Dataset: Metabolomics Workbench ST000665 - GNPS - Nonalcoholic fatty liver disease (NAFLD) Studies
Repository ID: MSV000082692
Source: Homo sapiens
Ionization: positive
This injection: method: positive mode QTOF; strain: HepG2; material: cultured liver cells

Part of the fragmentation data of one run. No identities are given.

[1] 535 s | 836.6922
strong (>30%): 547.473 549.489 801.698 565.482 591.497 521.461
medium (5-30%): 575.505 563.461 672.623 537.448 776.593 545.456 819.715 759.582 777.585 777.545 184.072 519.438

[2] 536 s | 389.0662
strong (>30%): 195.036
medium (5-30%): 116.968 371.055 389.064
weak (<5%): 134.978 152.989 329.006

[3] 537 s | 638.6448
strong (>30%): 638.641 620.633 339.290 603.533
medium (5-30%): 270.279
weak (<5%): 621.533 284.300 602.613 636.579 368.387 302.303 266.284 252.269 547.452 354.371 367.325 593.595 288.293

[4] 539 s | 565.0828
strong (>30%): 371.055
medium (5-30%): 195.036 329.007 565.083 310.997
weak (<5%): 116.968 268.950 353.046 295.000

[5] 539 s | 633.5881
strong (>30%): 264.269 265.272 615.626
medium (5-30%): 282.279 283.282 252.269 603.627 253.272
weak (<5%): 369.389 368.389 439.512 631.605

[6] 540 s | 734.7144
strong (>30%): 734.715 184.074
medium (5-30%): 635.653 463.377 547.471 59.063 699.614 437.366 519.435 435.350 491.406
weak (<5%): 185.076 617.647 717.623 658.650 491.426 634.643 437.385

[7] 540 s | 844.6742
strong (>30%): 195.036
medium (5-30%): 184.073 116.968
weak (<5%): 632.633 786.599 185.076 703.660 659.597 650.640 134.979

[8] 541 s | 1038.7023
strong (>30%): 389.066 371.054 195.036 844.691
medium (5-30%): 1038.708 844.751 985.749
weak (<5%): 184.072 985.790 116.966 1003.744 978.504 329.008 371.302 195.059

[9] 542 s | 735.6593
strong (>30%): 735.654
medium (5-30%): 59.063 184.072
weak (<5%): 636.657 463.378 464.386 548.467 492.411 520.448 185.076 635.654 648.464 618.633 659.648 438.364 435.345 437.362 186.080

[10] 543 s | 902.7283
strong (>30%): 603.533 253.088
medium (5-30%): 844.692 761.637 859.626 195.035 59.062 708.713 842.589 858.611 844.748
weak (<5%): 184.075 575.513 899.787 867.733 164.007 577.512 842.515

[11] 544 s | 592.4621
strong (>30%): 195.035 398.434
medium (5-30%): 116.968 592.468
weak (<5%): 134.978 575.573 310.351 575.587 436.408 328.360 59.063 152.990

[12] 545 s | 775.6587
strong (>30%): 658.647 581.641 184.074
medium (5-30%): 676.658 262.254 640.638 59.062 580.643 290.289
weak (<5%): 715.546 405.301 185.078 717.617 715.447 195.034 725.566 690.610 634.579

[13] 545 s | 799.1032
strong (>30%): 411.046 217.018 605.075
medium (5-30%): 799.105 523.469
weak (<5%): 587.065 393.038 525.417 553.443 699.602 781.106

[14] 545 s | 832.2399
strong (>30%): 832.237
medium (5-30%): 355.069 690.642 281.050 503.103 184.073 221.084
weak (<5%): 429.091 341.020 691.649 772.604 415.036 326.961 207.030 415.052 815.200 577.127 620.033

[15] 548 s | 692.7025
strong (>30%): 577.517 692.696
medium (5-30%): 674.675 59.062 452.532 634.643
weak (<5%): 675.503 675.575 593.600 634.661 674.635 425.397 657.569 369.341 292.297 100.113 293.305 675.471

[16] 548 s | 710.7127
strong (>30%): 710.712
medium (5-30%): 675.620 59.063
weak (<5%): 647.655 465.392 493.426 439.376 652.674 693.625 341.294 634.660 339.288 410.370 278.289 665.667 439.403 629.643 479.435

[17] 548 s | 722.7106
strong (>30%): 722.708
medium (5-30%): 423.358 59.063 687.618
weak (<5%): 603.535 451.378 705.624 646.648 704.695 245.189 720.331 540.539 215.179 203.179 405.352 177.164 547.475 161.133

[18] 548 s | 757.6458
strong (>30%): 604.538 458.331 184.074
medium (5-30%): 457.334 383.325 384.335 675.645 603.524 603.542 59.064 119.053 574.499 675.575 616.539 604.585 185.081
weak (<5%): 698.493 604.513

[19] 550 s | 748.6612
strong (>30%): 748.654 649.655
medium (5-30%): 184.073 423.363 731.638 713.636 477.391
weak (<5%): 452.516 245.192 494.498 366.375 607.554 339.290 405.353 449.391 310.314 177.163 713.602

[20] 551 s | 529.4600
strong (>30%): 529.459
medium (5-30%): 487.448 235.167 219.173
weak (<5%): 335.225 161.097 259.175 233.191 221.119 527.856 335.213 417.334 335.121 147.043 203.106 165.054 149.062 179.110

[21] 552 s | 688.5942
strong (>30%): 452.517
medium (5-30%): 688.589 237.083
weak (<5%): 195.036 531.468 388.361

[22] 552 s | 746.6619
strong (>30%): 746.653 605.550 711.632 184.075 729.638
medium (5-30%): 354.408 423.378 728.683 449.403 339.297 313.275 363.288 341.303 673.598 447.382
weak (<5%): 552.575 355.401 373.348

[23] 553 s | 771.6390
strong (>30%): 771.639
medium (5-30%): 630.554 59.063 686.634
weak (<5%): 184.076 689.582 355.407 577.604 453.515 449.428 354.409 339.346 754.671 711.575 650.462 629.536 195.041 424.376

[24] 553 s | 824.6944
strong (>30%): 824.695
medium (5-30%): 549.487 551.500 184.073 553.445
weak (<5%): 577.524 683.604 563.506 523.474 565.488 765.599 551.445 537.479 807.645 551.417 579.484 535.476 533.453

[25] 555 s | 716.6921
strong (>30%): 716.692
medium (5-30%): 59.063
weak (<5%): 575.507 601.520 522.597 354.413 195.035 365.319 699.579 699.643

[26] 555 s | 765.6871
strong (>30%): 765.685 680.620
medium (5-30%): 59.063
weak (<5%): 703.602 748.719 666.674 529.556 683.622 344.261 678.693 580.526 107.967 343.252 528.557 579.533 660.670 580.556

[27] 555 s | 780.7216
strong (>30%): 780.723 745.618
medium (5-30%): 763.701 721.479 597.486 495.439 100.112 217.015 509.474 475.335 640.625 507.466 481.430 508.467 493.357 763.650 575.488 223.042

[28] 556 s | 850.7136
strong (>30%): 850.721 575.502
medium (5-30%): 579.471 577.495 551.431 549.485 553.445
weak (<5%): 833.678 680.614 551.470 591.502 563.503 815.696 561.489 605.514 833.717 703.537 577.445

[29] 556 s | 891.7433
strong (>30%): 856.745
medium (5-30%): 576.504 574.491 602.520 573.485 592.499 575.502 601.520 874.753 620.533 591.495 603.525 838.737
weak (<5%): 619.542 549.499 620.511 604.529 680.625

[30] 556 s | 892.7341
strong (>30%): 575.499 603.531 857.750 875.766
medium (5-30%): 593.507 576.508 577.514 592.508 574.493
weak (<5%): 621.535 857.694 339.289 827.658 601.503 547.471 703.600 311.254 604.535

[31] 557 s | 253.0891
strong (>30%): 195.036 116.968 59.063
medium (5-30%): 253.088 134.978
weak (<5%): 114.951 152.988 88.937 193.002

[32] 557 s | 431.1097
strong (>30%): 237.083 195.036
medium (5-30%): 116.968 431.111
weak (<5%): 134.978

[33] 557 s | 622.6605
strong (>30%): 622.658
medium (5-30%): 564.611 59.063 604.623
weak (<5%): 354.406 254.284 604.657 452.516 605.583 284.292 604.602 272.299 268.303 586.580 354.423 195.038 254.295 371.047

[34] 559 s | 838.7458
strong (>30%): 838.739 549.487 778.589 565.477
medium (5-30%): 551.500 563.503 577.520 547.474 821.707 564.469 803.708 593.513 553.450 419.246 521.461 523.474
weak (<5%): 539.447 761.499

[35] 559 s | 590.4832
strong (>30%): 237.083 195.036 354.409
medium (5-30%): 590.486
weak (<5%): 116.967

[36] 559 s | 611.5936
strong (>30%): 593.586 313.272 576.509
medium (5-30%): 340.293 312.259 339.290 311.261 594.586 594.615 552.597 285.240 354.399 355.405 314.275 553.605
weak (<5%): 109.102 355.069 566.631

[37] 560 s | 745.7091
strong (>30%): 551.631 745.701
medium (5-30%): 88.076 550.628 604.532 355.412 354.410
weak (<5%): 195.036 701.598 184.072 308.316 116.965 549.873

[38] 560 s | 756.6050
strong (>30%): 756.609
medium (5-30%): 696.583 337.242 184.074
weak (<5%): 264.270 383.332 615.536 355.251 697.458 100.114 502.501 360.350 551.625 397.294 236.239 262.251 644.532 573.467

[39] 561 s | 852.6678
strong (>30%): 195.036 852.670
medium (5-30%): 563.502
weak (<5%): 577.514 116.968 561.491 551.503 535.475 835.737 579.496 793.607 658.645 711.623 565.507 817.713 549.494 134.980 537.486

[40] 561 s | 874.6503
strong (>30%): 680.619 217.019
medium (5-30%): 195.036 184.074 757.729
weak (<5%): 603.527 575.492 196.040 575.517 857.750 185.077 577.520 775.747 857.711 689.651 601.527 756.713 871.912

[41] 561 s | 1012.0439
strong (>30%): 354.409
medium (5-30%): 1012.045
weak (<5%): 817.698 680.633 355.412 237.086 817.725 817.637 184.074 353.292 994.858

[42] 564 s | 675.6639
strong (>30%): 640.628
medium (5-30%): 360.352 675.663
weak (<5%): 658.638

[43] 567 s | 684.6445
strong (>30%): 649.609 369.351 684.650
medium (5-30%): 411.383 299.254 425.397 367.334 313.275 385.344 667.612 439.408
weak (<5%): 285.243 579.539 624.296 550.632 368.334 667.532 411.337

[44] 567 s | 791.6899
strong (>30%): 791.682
medium (5-30%): 774.727 59.063 522.523 606.551
weak (<5%): 756.739 184.073 519.439 521.445 185.077 756.701 540.532 733.564 171.152 548.466 674.683 547.513 520.439

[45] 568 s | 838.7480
strong (>30%): 838.742 565.481 551.501
medium (5-30%): 593.512 821.717 761.503 523.472
weak (<5%): 773.541 493.428 779.606 549.488 577.522 537.454 579.534 791.552 519.445 751.738 778.649

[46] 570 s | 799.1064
strong (>30%): 411.046 217.018
medium (5-30%): 605.070 799.103
weak (<5%): 587.062 393.036 227.057 409.742 781.653 511.365

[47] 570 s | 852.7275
strong (>30%): 852.725 577.516
medium (5-30%): 579.457 553.443 835.702 551.429
weak (<5%): 563.503 551.498 581.474 441.321 565.517 705.563 579.518 467.335 793.616 767.617 575.666 607.528

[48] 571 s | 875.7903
strong (>30%): 776.750
medium (5-30%): 522.523 758.739 576.506 575.509 540.538 690.649 577.513 858.737 591.504 793.610 770.734
weak (<5%): 603.545 604.530 184.073 195.038 284.287 793.670

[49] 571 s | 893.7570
strong (>30%): 893.760
medium (5-30%): 858.760 604.540 576.507 578.518 575.493
weak (<5%): 603.538 876.762 594.509 620.529 593.508 808.576 577.515 59.063 602.519 840.748 601.521 876.791

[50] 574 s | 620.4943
strong (>30%): 195.037
medium (5-30%): 426.464 620.492 116.969 525.211
weak (<5%): 555.277 338.377 339.385 356.388 602.569 134.976

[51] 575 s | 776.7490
strong (>30%): 776.744 758.739 522.525
medium (5-30%): 507.440 505.423 540.536 264.269 533.455 502.499 547.474 521.456 519.442
weak (<5%): 520.507 545.456 284.294 504.512 535.472 491.413

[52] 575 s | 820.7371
strong (>30%): 820.734 803.767
medium (5-30%): 100.113
weak (<5%): 523.525 785.754 547.469 549.492 803.695 566.429 568.440 743.615 521.466 762.586 548.480 818.073 521.517 541.541 760.561

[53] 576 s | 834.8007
strong (>30%): 834.794
medium (5-30%): 549.484 817.744 535.492 534.487 88.076 547.472 575.503 59.062 521.457
weak (<5%): 563.525 577.518 551.504 817.679 651.532 562.522 776.743 776.765

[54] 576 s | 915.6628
strong (>30%): 195.036 915.655 898.760 534.489
medium (5-30%): 895.729 578.525 562.530 816.749 721.516 616.509 729.646 603.543 895.749 769.642 569.470 59.065 604.543 615.507

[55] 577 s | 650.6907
strong (>30%): 650.693
medium (5-30%): 59.063 592.640
weak (<5%): 632.634 551.595 264.272 614.622 340.362 284.290 615.641 590.739 593.630

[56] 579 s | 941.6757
strong (>30%): 195.036 941.686
medium (5-30%): 116.968
weak (<5%): 924.785 924.755 906.765 642.500 924.613 797.640 729.658 134.978 796.666 771.630 755.631

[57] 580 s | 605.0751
strong (>30%): 217.018 411.045
medium (5-30%): 480.550 605.075
weak (<5%): 587.045 414.235 393.028

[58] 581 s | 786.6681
strong (>30%): 184.073 195.035 592.640
medium (5-30%): 757.649 116.967
weak (<5%): 264.269 503.493 704.631

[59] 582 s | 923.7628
strong (>30%): 923.761
medium (5-30%): 729.632 217.018
weak (<5%): 920.780 838.649 605.544 639.504 641.499 100.113 888.818 577.530

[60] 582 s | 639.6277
strong (>30%): 604.537 621.622 313.271 339.294 340.296 639.634
medium (5-30%): 481.561 366.319 604.649 121.104 622.568 239.242 265.247 385.339
weak (<5%): 338.280 621.651 445.457 195.037

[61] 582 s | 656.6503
strong (>30%): 621.614 313.273 639.622
medium (5-30%): 369.348 656.656 591.386 309.046
weak (<5%): 367.338 639.563 481.573 383.307 239.252 411.338 327.053 639.437 480.551 579.347 383.326

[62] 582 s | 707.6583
strong (>30%): 689.686 480.552 707.650 689.641
medium (5-30%): 425.399 453.432 320.338 184.073 369.354 339.292 370.355 313.270 321.331 671.682 690.578 672.663 659.695 292.302

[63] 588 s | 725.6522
strong (>30%): 690.643
medium (5-30%): 454.432 453.428 311.257 426.396 312.261 708.660 340.289
weak (<5%): 666.480 339.291 59.063 425.395 643.523 369.350 451.418 425.413 688.439 542.498

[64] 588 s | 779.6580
strong (>30%): 508.443 536.474 523.525 522.459 507.436 550.489 534.459 744.626 522.525 761.756 535.472
medium (5-30%): 521.453 506.430 541.536 494.427 520.443 510.457 548.471

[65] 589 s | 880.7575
strong (>30%): 880.751
medium (5-30%): 605.548 607.528 579.465 795.645 551.503 798.665
weak (<5%): 581.479 593.515 863.716 822.662 565.520 821.634 609.488 863.749 579.536 547.474 862.805

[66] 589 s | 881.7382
strong (>30%): 881.745
medium (5-30%): 606.551 821.624 608.531 796.646
weak (<5%): 605.551 607.529 864.716 579.468 548.478 580.465 823.661 552.504 551.504 799.661 837.656 580.496 580.536

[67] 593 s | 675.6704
strong (>30%): 658.648 338.342
medium (5-30%): 640.626 675.670 321.315
weak (<5%): 481.550 360.352 369.352 480.550 303.312 658.460 577.529 340.361 303.298

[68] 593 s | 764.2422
strong (>30%): 184.072 579.534 729.622 493.424 577.508
medium (5-30%): 579.519 521.474 367.341 311.251 185.076

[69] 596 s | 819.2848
strong (>30%): 547.469 548.473
medium (5-30%): 519.440 575.502 576.505 521.455 520.443 573.487 522.459
weak (<5%): 574.489 802.697 801.692 311.258 237.221 549.486 545.455 601.518 219.211

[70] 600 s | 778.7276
strong (>30%): 743.688 778.724
medium (5-30%): 479.444 339.288 507.475 311.260
weak (<5%): 761.696 473.331 221.048 731.567 761.632 761.669 367.326 491.329 477.912 405.407 533.458 742.892

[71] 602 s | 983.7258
strong (>30%): 195.035 983.716
medium (5-30%): 789.612 116.968
weak (<5%): 901.691 825.681 898.700 939.686

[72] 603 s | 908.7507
strong (>30%): 908.760
medium (5-30%): 823.677 850.694
weak (<5%): 891.750 890.832 575.500 637.523 633.577 609.489 535.470 607.526 635.561 826.696 579.527 849.653 573.490 561.482 826.677

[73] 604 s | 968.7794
strong (>30%): 774.663 968.782
medium (5-30%): 886.666 623.496 217.018 773.662
weak (<5%): 823.676 732.549 218.024 951.771 900.707 523.478 825.684 695.497 603.534 623.530 293.233 885.678

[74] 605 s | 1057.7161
strong (>30%): 195.036 1057.711
medium (5-30%): 863.692 863.718
weak (<5%): 116.967 899.691 899.710 849.709 237.086 800.674 775.665 849.682 715.413 800.708
